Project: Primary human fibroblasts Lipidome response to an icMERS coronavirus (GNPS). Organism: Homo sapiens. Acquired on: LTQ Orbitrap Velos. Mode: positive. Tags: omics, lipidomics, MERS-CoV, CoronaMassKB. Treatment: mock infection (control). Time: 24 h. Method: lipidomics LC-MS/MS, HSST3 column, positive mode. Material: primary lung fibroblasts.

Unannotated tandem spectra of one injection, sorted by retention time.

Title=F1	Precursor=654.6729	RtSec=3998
266.284 : 11;
267.287 : 15;
284.294 : 21;
285.298 : 28;
286.300 : 10;
302.304 : 8;
303.309 : 10;
369.391 : 10;
542.384 : 17;
597.441 : 9;
598.445 : 100;
618.640 : 7;
635.689 : 11;
636.655 : 65
END

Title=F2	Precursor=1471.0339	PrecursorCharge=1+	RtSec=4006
868.653 : 42;
870.725 : 34;
871.622 : 66;
875.572 : 44;
877.640 : 45;
894.771 : 33;
895.749 : 65;
896.711 : 67;
897.644 : 57;
899.414 : 33;
1410.393 : 28;
1421.268 : 31;
1452.429 : 45;
1453.255 : 100
END

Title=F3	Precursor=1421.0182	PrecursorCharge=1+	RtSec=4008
768.519 : 18;
796.894 : 29;
812.797 : 15;
816.520 : 13;
818.841 : 15;
848.679 : 15;
897.929 : 14;
1333.506 : 17;
1361.439 : 20;
1369.404 : 18;
1389.322 : 13;
1402.327 : 26;
1403.388 : 100;
1410.254 : 17
END

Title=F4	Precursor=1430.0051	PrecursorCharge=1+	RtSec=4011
603.755 : 35;
821.776 : 35;
826.726 : 49;
850.599 : 34;
851.824 : 60;
852.676 : 68;
853.669 : 98;
854.804 : 40;
1369.519 : 52;
1370.421 : 76;
1398.294 : 58;
1411.654 : 63;
1412.517 : 100;
1421.274 : 39
END

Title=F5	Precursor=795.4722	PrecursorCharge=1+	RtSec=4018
95.085 : 5;
109.101 : 5;
123.116 : 4;
184.073 : 100;
185.076 : 9;
252.267 : 4;
264.268 : 43;
265.271 : 21;
282.279 : 4;
340.005 : 5
END

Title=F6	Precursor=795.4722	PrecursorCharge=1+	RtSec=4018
184.087 : 11;
264.289 : 22;
340.087 : 16;
403.463 : 44;
421.457 : 100;
614.767 : 30;
615.755 : 31;
632.789 : 11;
654.668 : 21;
736.707 : 11;
739.737 : 32;
777.000 : 20;
777.910 : 50;
778.695 : 32
END

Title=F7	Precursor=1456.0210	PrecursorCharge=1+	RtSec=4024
639.455 : 19;
803.709 : 23;
850.198 : 24;
852.731 : 26;
853.680 : 20;
854.879 : 22;
865.752 : 20;
866.836 : 22;
868.717 : 22;
879.706 : 22;
1369.571 : 19;
1425.328 : 39;
1438.562 : 30;
1439.462 : 100
END

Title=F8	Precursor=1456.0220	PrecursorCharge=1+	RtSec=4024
577.864 : 32;
850.712 : 45;
851.695 : 35;
852.690 : 27;
854.690 : 24;
855.596 : 30;
878.778 : 36;
879.772 : 100;
880.854 : 22;
1395.587 : 23;
1396.498 : 31;
1437.283 : 23;
1438.329 : 42;
1439.077 : 24
END

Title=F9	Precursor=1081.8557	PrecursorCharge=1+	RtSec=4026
445.330 : 22;
449.378 : 42;
473.450 : 76;
605.803 : 31;
606.652 : 40;
781.811 : 35;
826.011 : 16;
1022.187 : 43;
1023.007 : 16;
1046.004 : 15;
1050.018 : 47;
1063.249 : 73;
1064.179 : 100;
1064.860 : 20
END

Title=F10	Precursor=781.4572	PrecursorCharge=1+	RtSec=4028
184.137 : 5;
340.124 : 13;
389.463 : 46;
393.381 : 5;
407.471 : 100;
640.756 : 7;
656.809 : 4;
721.615 : 9;
722.683 : 8;
725.860 : 6;
762.769 : 13;
763.794 : 29;
764.538 : 35
END

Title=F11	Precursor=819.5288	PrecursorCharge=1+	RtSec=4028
184.021 : 36;
184.961 : 8;
321.978 : 15;
445.509 : 55;
463.496 : 100;
563.704 : 4;
634.755 : 12;
678.826 : 6;
759.759 : 4;
760.985 : 7;
763.787 : 4;
800.997 : 17;
801.896 : 35;
802.734 : 20
END

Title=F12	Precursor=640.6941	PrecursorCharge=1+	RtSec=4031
97.101 : 16;
109.101 : 8;
201.127 : 54;
202.131 : 14;
204.138 : 26;
246.185 : 100;
264.267 : 16;
283.262 : 12;
296.329 : 16;
352.396 : 10;
384.385 : 8;
440.443 : 11;
568.547 : 29;
640.694 : 69
END

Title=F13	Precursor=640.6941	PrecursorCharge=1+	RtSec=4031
568.607 : 4;
604.702 : 10;
605.716 : 19;
622.750 : 100;
623.648 : 9
END

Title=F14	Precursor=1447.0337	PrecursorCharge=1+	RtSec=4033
574.020 : 17;
623.840 : 22;
699.745 : 18;
821.001 : 18;
822.657 : 20;
848.068 : 21;
848.790 : 26;
864.906 : 30;
871.822 : 32;
873.556 : 25;
1086.178 : 21;
1387.282 : 30;
1415.438 : 21;
1429.303 : 100
END

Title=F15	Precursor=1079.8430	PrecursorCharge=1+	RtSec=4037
473.466 : 45;
474.492 : 38;
505.476 : 22;
525.767 : 37;
526.688 : 32;
552.809 : 21;
553.755 : 26;
554.754 : 46;
555.584 : 21;
667.476 : 26;
779.764 : 27;
1048.095 : 76;
1061.171 : 34;
1062.115 : 100
END

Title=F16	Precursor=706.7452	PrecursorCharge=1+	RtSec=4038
184.011 : 58;
565.647 : 10;
579.445 : 6;
580.530 : 14;
646.778 : 9;
648.733 : 14;
650.728 : 5;
660.798 : 4;
670.839 : 10;
671.705 : 8;
674.746 : 5;
687.956 : 20;
688.825 : 100;
689.779 : 44
END

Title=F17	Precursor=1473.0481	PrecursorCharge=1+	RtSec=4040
849.725 : 34;
850.652 : 44;
853.446 : 61;
872.596 : 51;
874.678 : 30;
876.737 : 35;
877.527 : 31;
881.074 : 46;
881.781 : 33;
895.544 : 74;
897.548 : 49;
898.747 : 100;
1219.122 : 43;
1455.287 : 75
END

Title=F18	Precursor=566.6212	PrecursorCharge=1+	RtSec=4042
267.307 : 12;
282.347 : 18;
298.372 : 7;
299.367 : 4;
309.387 : 14;
536.740 : 3;
547.901 : 7;
548.862 : 30;
549.714 : 100
END

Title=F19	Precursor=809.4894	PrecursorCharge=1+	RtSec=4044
340.101 : 14;
417.486 : 49;
435.498 : 100;
750.734 : 6;
791.959 : 9;
792.571 : 20
END

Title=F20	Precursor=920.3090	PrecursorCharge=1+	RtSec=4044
149.045 : 24;
167.055 : 8;
184.073 : 100;
221.084 : 40;
225.042 : 38;
239.094 : 27;
281.051 : 13;
295.102 : 11;
299.061 : 21;
355.069 : 6;
369.121 : 4
END

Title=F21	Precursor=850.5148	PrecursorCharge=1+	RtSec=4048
184.079 : 58;
576.618 : 17;
577.691 : 9;
667.706 : 10;
709.925 : 27;
763.730 : 10;
790.831 : 27;
791.804 : 68;
792.966 : 13;
793.826 : 14;
794.912 : 22;
831.971 : 40;
832.975 : 100;
834.033 : 16
END

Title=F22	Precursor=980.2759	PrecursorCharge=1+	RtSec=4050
149.044 : 75;
167.055 : 23;
221.084 : 69;
225.042 : 61;
239.094 : 43;
281.050 : 57;
285.009 : 33;
299.061 : 100;
341.017 : 45;
344.975 : 21;
355.069 : 77;
359.028 : 96;
415.036 : 39;
429.087 : 22
END

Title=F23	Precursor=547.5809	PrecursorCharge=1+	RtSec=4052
137.101 : 7;
151.129 : 14;
193.157 : 8;
295.349 : 10;
323.339 : 10;
337.378 : 10;
365.417 : 8;
379.408 : 14;
407.455 : 7;
421.518 : 11;
435.471 : 11;
491.573 : 9;
529.662 : 100;
530.613 : 27
END

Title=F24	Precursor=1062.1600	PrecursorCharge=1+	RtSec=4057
268.299 : 10;
282.315 : 10;
296.331 : 18;
506.565 : 5;
520.581 : 5;
524.575 : 98;
538.590 : 100
END

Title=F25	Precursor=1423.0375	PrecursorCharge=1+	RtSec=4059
574.625 : 27;
796.793 : 65;
821.768 : 42;
822.601 : 32;
846.712 : 22;
847.589 : 25;
849.514 : 22;
850.564 : 41;
1303.278 : 21;
1362.526 : 28;
1363.397 : 30;
1364.106 : 26;
1391.298 : 25;
1405.502 : 100
END

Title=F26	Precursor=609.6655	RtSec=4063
221.081 : 5;
281.056 : 6;
355.094 : 100;
356.070 : 4;
371.177 : 8;
553.617 : 4;
563.839 : 7;
577.273 : 5;
590.750 : 23;
591.737 : 31;
592.775 : 13
END

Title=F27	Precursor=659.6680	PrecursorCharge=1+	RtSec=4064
337.361 : 8;
351.349 : 10;
365.394 : 9;
379.444 : 9;
393.422 : 9;
407.430 : 9;
435.494 : 9;
449.534 : 10;
477.546 : 9;
575.620 : 8;
601.655 : 8;
603.771 : 8;
623.736 : 10;
641.761 : 100
END

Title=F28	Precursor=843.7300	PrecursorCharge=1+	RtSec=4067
184.030 : 100;
523.561 : 4;
524.624 : 8;
783.947 : 4;
808.060 : 5;
811.931 : 3;
825.007 : 8;
825.926 : 69;
826.869 : 7
END

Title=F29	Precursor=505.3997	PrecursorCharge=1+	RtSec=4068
123.140 : 38;
193.227 : 66;
235.282 : 41;
253.292 : 53;
263.319 : 90;
281.333 : 77;
319.347 : 67;
417.272 : 71;
445.515 : 40;
446.700 : 40;
447.491 : 55;
469.548 : 78;
486.872 : 100;
488.808 : 58
END

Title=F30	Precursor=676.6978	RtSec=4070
604.822 : 5;
616.724 : 6;
618.762 : 11;
620.777 : 8;
630.804 : 6;
640.844 : 6;
641.776 : 12;
644.789 : 11;
646.903 : 3;
648.974 : 6;
657.855 : 10;
658.801 : 100;
659.772 : 77
END

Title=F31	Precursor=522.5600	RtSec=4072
504.470 : 100
END

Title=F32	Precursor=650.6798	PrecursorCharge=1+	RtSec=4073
295.367 : 11;
323.378 : 17;
326.395 : 21;
340.407 : 6;
382.473 : 3;
537.683 : 3;
590.781 : 3;
592.760 : 3;
604.782 : 3;
631.918 : 4;
632.827 : 100;
633.760 : 22
END

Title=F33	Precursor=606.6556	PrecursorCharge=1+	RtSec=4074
265.302 : 9;
284.337 : 8;
294.353 : 16;
338.401 : 8;
548.718 : 23;
556.713 : 10;
564.721 : 8;
574.718 : 10;
578.863 : 13;
587.776 : 13;
588.760 : 100;
589.746 : 23
END

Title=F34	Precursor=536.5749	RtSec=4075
535.600 : 35;
536.216 : 1;
536.253 : 1;
536.291 : 1;
536.329 : 1;
536.365 : 1;
536.404 : 1;
536.439 : 1;
536.573 : 100;
536.705 : 1;
536.742 : 1;
536.780 : 1;
536.815 : 1;
536.855 : 1
END

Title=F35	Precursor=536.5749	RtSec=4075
281.080 : 19;
503.193 : 32;
519.170 : 100
END

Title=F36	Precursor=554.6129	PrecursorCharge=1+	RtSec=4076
296.331 : 23;
297.335 : 30;
298.338 : 4;
300.326 : 3;
301.329 : 4;
535.601 : 16;
536.605 : 5;
554.614 : 100
END

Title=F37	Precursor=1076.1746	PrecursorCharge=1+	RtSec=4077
524.714 : 95;
525.683 : 4;
538.737 : 13;
552.716 : 100;
553.409 : 5
END

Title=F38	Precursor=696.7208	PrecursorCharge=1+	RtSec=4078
311.311 : 7;
352.416 : 13;
440.485 : 60;
551.708 : 9;
564.637 : 15;
565.700 : 32;
636.755 : 6;
639.760 : 6;
643.824 : 6;
661.829 : 7;
662.872 : 7;
677.803 : 24;
678.790 : 100;
679.635 : 29
END

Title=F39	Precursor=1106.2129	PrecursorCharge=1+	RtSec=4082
296.331 : 4;
552.606 : 45;
553.610 : 100;
554.613 : 53
END

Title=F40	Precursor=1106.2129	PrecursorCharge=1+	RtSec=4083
552.979 : 62;
553.793 : 100;
554.698 : 53
END

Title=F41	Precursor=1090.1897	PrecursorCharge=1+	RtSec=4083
282.315 : 9;
296.331 : 27;
300.325 : 3;
520.580 : 6;
534.596 : 5;
538.591 : 100;
539.594 : 10;
552.606 : 100;
553.609 : 10
END

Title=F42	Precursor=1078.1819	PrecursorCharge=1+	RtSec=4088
268.299 : 11;
269.303 : 7;
296.331 : 28;
297.334 : 22;
298.337 : 4;
507.568 : 5;
524.575 : 50;
525.579 : 97;
526.582 : 46;
535.599 : 5;
552.606 : 45;
553.610 : 100;
554.613 : 55
END

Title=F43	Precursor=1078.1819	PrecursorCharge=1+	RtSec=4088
524.739 : 56;
525.705 : 87;
526.664 : 40;
552.757 : 58;
553.711 : 100;
554.667 : 46
END

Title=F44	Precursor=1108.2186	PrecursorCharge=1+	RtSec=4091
297.334 : 4;
552.606 : 15;
553.610 : 66;
554.613 : 100;
555.616 : 62;
556.619 : 15
END

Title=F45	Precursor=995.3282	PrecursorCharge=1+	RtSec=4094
206.971 : 22;
221.073 : 58;
222.118 : 24;
281.076 : 28;
295.057 : 83;
296.079 : 37;
297.072 : 23;
369.113 : 85;
370.130 : 45;
371.089 : 51;
936.282 : 22;
938.035 : 34;
978.062 : 100;
979.028 : 68
END

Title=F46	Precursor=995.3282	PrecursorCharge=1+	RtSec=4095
206.925 : 25;
221.018 : 60;
222.019 : 18;
281.064 : 38;
282.092 : 15;
295.139 : 100;
296.058 : 38;
369.111 : 100;
370.118 : 63;
935.009 : 12;
935.944 : 24;
936.946 : 17;
977.200 : 79;
978.164 : 75
END

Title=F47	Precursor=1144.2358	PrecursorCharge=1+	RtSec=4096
541.551 : 6;
552.790 : 40;
592.751 : 100;
604.802 : 5;
759.934 : 7;
782.849 : 6;
783.880 : 7;
891.818 : 9;
970.187 : 5;
1080.383 : 5;
1084.229 : 13;
1108.327 : 9;
1112.113 : 32;
1126.220 : 44
END

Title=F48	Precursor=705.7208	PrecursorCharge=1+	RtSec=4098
95.085 : 5;
97.101 : 4;
109.101 : 5;
111.117 : 3;
123.117 : 6;
184.073 : 100;
185.077 : 9;
398.398 : 7;
453.219 : 5;
574.586 : 7;
579.359 : 8;
686.721 : 3;
687.720 : 5
END

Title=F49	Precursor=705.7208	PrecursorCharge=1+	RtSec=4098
184.090 : 14;
574.731 : 23;
579.485 : 16;
580.568 : 4;
644.769 : 4;
645.792 : 9;
647.826 : 4;
669.878 : 12;
670.852 : 4;
673.917 : 5;
677.884 : 6;
686.882 : 30;
687.844 : 100;
688.831 : 17
END

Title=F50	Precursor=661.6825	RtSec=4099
264.241 : 5;
265.239 : 3;
338.373 : 3;
585.674 : 3;
601.704 : 4;
603.700 : 7;
605.626 : 6;
619.709 : 5;
625.744 : 16;
629.680 : 4;
642.982 : 15;
643.779 : 100;
644.727 : 7
END

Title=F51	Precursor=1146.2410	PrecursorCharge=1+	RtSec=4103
552.662 : 50;
594.034 : 8;
594.750 : 100;
595.644 : 4;
608.793 : 4;
1114.191 : 4;
1128.132 : 12
END

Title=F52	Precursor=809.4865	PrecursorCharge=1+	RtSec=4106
109.101 : 3;
146.982 : 7;
184.073 : 100;
185.077 : 12;
626.583 : 11;
750.579 : 6
END

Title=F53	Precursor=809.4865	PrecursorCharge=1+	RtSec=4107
184.138 : 20;
340.010 : 16;
417.471 : 46;
435.504 : 100;
625.692 : 6;
626.695 : 7;
711.743 : 5;
749.707 : 20;
750.772 : 70;
751.779 : 6;
753.896 : 10;
791.033 : 21;
791.960 : 46;
792.673 : 21
END

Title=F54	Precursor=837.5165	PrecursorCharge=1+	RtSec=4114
340.026 : 14;
445.540 : 49;
463.516 : 100;
777.806 : 5;
778.715 : 39;
819.001 : 3;
819.985 : 11;
820.609 : 14
END

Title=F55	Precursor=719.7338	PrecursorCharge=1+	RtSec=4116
184.043 : 11;
577.724 : 7;
578.636 : 64;
659.823 : 16;
661.856 : 9;
662.844 : 6;
663.868 : 7;
683.897 : 14;
684.908 : 7;
685.907 : 6;
687.746 : 8;
700.872 : 26;
701.825 : 100;
702.823 : 23
END

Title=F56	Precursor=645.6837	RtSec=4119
309.334 : 5;
393.422 : 7;
477.546 : 5;
519.697 : 7;
547.608 : 5;
561.717 : 8;
571.796 : 4;
585.671 : 6;
587.680 : 22;
603.821 : 10;
609.670 : 6;
613.676 : 5;
627.735 : 100;
628.729 : 16
END

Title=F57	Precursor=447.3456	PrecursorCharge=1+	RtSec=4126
85.087 : 10;
99.098 : 10;
141.044 : 51;
148.968 : 4;
289.085 : 100;
307.168 : 28;
429.410 : 5;
431.019 : 9
END

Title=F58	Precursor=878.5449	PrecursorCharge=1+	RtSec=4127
184.042 : 62;
523.545 : 14;
595.575 : 24;
596.653 : 16;
597.607 : 50;
598.660 : 29;
604.710 : 11;
737.812 : 27;
818.804 : 30;
819.859 : 20;
846.215 : 11;
860.010 : 56;
860.921 : 100;
861.852 : 21
END

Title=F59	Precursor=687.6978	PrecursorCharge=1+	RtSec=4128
421.453 : 10;
435.482 : 10;
463.507 : 9;
477.527 : 11;
491.580 : 9;
519.595 : 10;
547.621 : 9;
554.735 : 11;
555.730 : 20;
561.666 : 9;
603.700 : 11;
651.818 : 10;
668.980 : 11;
669.797 : 100
END

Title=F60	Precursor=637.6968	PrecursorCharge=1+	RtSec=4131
259.235 : 25;
367.438 : 6;
544.744 : 8;
572.749 : 8;
577.633 : 5;
581.350 : 40;
582.273 : 7;
590.788 : 6;
591.785 : 100;
602.735 : 6;
609.916 : 5;
618.944 : 20;
619.809 : 73;
620.765 : 65
END
